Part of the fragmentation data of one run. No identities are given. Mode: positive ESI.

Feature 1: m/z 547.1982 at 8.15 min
233.026, 5; 233.067, 11; 285.981, 5; 337.031, 4; 337.105, 100; 337.961, 4; 338.065, 4; 338.098, 11; 339.114, 10; 412.850, 4

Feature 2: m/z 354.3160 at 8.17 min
130.078, 19; 143.067, 13; 222.053, 22; 226.937, 15; 230.149, 16; 242.842, 20; 295.278, 12; 313.291, 21; 331.210, 13; 331.299, 100; 332.302, 49; 332.906, 14; 349.301, 10; 352.218, 21

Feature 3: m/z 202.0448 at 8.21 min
80.949, 13; 184.047, 12; 184.145, 13; 184.810, 5; 202.048, 100

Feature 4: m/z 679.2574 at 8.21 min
337.104, 61; 338.101, 5; 339.107, 3; 365.134, 100; 366.140, 20; 367.140, 3

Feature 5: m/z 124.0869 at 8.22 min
123.797, 2; 123.954, 10; 124.086, 100

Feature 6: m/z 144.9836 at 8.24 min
103.955, 25; 121.967, 81; 144.980, 100

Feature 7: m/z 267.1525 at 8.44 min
170.007, 4; 233.076, 11; 239.150, 11; 267.153, 100

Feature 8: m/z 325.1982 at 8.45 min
162.102, 78; 260.091, 52; 265.124, 82; 270.134, 100; 323.212, 70

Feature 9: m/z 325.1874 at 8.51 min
178.845, 75; 270.127, 85; 285.288, 100; 320.916, 23

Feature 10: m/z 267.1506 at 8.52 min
266.001, 9; 266.150, 10; 266.247, 10; 266.943, 9; 267.115, 12; 267.151, 100

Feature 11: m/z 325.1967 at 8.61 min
173.010, 7; 189.128, 9; 265.262, 7; 285.282, 5; 309.218, 16; 323.247, 10; 325.196, 100

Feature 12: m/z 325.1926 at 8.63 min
95.081, 67; 141.073, 64; 157.122, 78; 165.093, 75; 207.122, 97; 209.073, 63; 261.897, 100; 269.140, 60; 279.912, 57; 307.198, 52; 323.226, 69

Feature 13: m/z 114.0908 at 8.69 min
113.060, 13; 114.055, 23; 114.092, 100

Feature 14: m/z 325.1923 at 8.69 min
246.155, 100; 261.895, 68; 267.125, 69; 309.178, 69; 323.107, 85

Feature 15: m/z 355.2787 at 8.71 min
124.956, 100; 140.051, 84; 219.067, 55; 223.040, 84; 233.088, 89; 257.224, 64; 321.202, 81; 331.307, 82; 353.224, 52; 353.273, 68

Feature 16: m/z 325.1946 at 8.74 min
158.949, 10; 168.955, 10; 239.205, 5; 257.256, 8; 283.254, 8; 306.173, 13; 323.188, 8; 325.198, 100

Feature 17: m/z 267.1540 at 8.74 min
128.040, 100; 203.145, 70; 223.165, 58; 249.151, 41; 265.135, 44

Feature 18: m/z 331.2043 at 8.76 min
105.032, 10; 149.063, 28; 150.066, 14; 193.095, 10; 284.818, 15; 311.251, 11; 315.116, 18; 329.203, 9; 331.208, 100

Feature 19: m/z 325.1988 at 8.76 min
163.145, 8; 238.886, 9; 264.221, 3; 307.182, 9; 321.016, 5; 323.193, 18; 323.668, 5; 325.197, 100

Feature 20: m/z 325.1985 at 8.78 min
165.088, 10; 183.082, 7; 264.914, 3; 265.131, 8; 282.051, 5; 323.150, 16; 325.199, 100

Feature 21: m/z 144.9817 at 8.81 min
103.959, 20; 121.969, 65; 131.943, 9; 144.979, 100

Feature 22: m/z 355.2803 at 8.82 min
221.973, 13; 222.062, 3; 349.940, 11; 352.134, 6; 353.281, 7; 355.280, 100

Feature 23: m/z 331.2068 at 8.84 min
105.030, 22; 149.062, 80; 185.867, 12; 271.283, 10; 284.800, 16; 296.214, 16; 315.122, 24; 329.178, 14; 331.208, 100

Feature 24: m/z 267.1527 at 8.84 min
81.067, 20; 108.856, 17; 267.151, 100

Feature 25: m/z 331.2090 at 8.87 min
105.031, 9; 149.059, 100; 150.068, 10; 151.088, 8; 162.899, 21; 217.055, 7; 261.125, 12; 265.883, 11; 290.831, 10; 315.126, 20; 329.194, 23

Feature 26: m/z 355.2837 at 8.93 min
90.977, 12; 133.072, 3; 188.073, 11; 233.152, 3; 283.760, 3; 355.284, 100

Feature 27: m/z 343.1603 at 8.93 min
105.032, 18; 127.081, 15; 163.041, 17; 163.075, 100; 164.074, 7; 227.055, 13; 245.197, 8; 327.214, 9; 334.889, 7; 341.253, 7; 341.319, 5

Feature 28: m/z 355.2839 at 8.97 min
222.013, 9; 222.046, 11; 227.098, 12; 331.302, 19; 353.244, 9; 355.285, 100

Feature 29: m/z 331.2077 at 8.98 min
149.061, 100; 233.096, 31; 245.764, 7; 284.814, 13; 329.186, 22; 329.214, 16

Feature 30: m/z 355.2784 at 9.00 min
222.041, 9; 293.169, 6; 353.224, 14; 353.269, 15; 355.276, 100

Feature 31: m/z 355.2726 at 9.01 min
179.081, 69; 222.032, 100; 353.254, 79; 353.275, 96

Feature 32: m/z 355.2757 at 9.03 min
195.020, 6; 219.112, 9; 233.078, 8; 239.083, 11; 353.083, 7; 353.169, 3; 355.279, 100

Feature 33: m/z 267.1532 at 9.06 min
249.136, 9; 267.154, 100

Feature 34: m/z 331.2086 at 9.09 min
105.031, 20; 107.092, 16; 149.060, 100; 150.063, 13; 186.195, 5; 219.173, 16; 284.820, 12; 329.149, 13; 329.191, 42

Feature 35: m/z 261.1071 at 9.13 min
207.142, 100; 243.156, 24; 259.004, 31; 259.024, 24

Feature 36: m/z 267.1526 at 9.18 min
177.154, 5; 267.155, 100

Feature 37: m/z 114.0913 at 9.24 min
113.074, 19; 114.060, 15; 114.091, 100

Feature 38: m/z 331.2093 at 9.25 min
149.059, 57; 151.094, 6; 217.121, 5; 222.022, 6; 287.126, 6; 329.153, 10; 329.194, 8; 331.210, 100

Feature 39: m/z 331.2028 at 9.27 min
82.080, 4; 149.059, 35; 197.133, 4; 293.018, 7; 314.152, 12; 315.131, 7; 329.191, 13; 329.226, 7; 331.206, 100

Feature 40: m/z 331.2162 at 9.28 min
77.059, 19; 149.019, 39; 149.058, 100; 150.060, 89; 175.071, 14; 210.096, 46; 313.202, 34; 329.185, 72

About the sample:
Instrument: maXis
Sample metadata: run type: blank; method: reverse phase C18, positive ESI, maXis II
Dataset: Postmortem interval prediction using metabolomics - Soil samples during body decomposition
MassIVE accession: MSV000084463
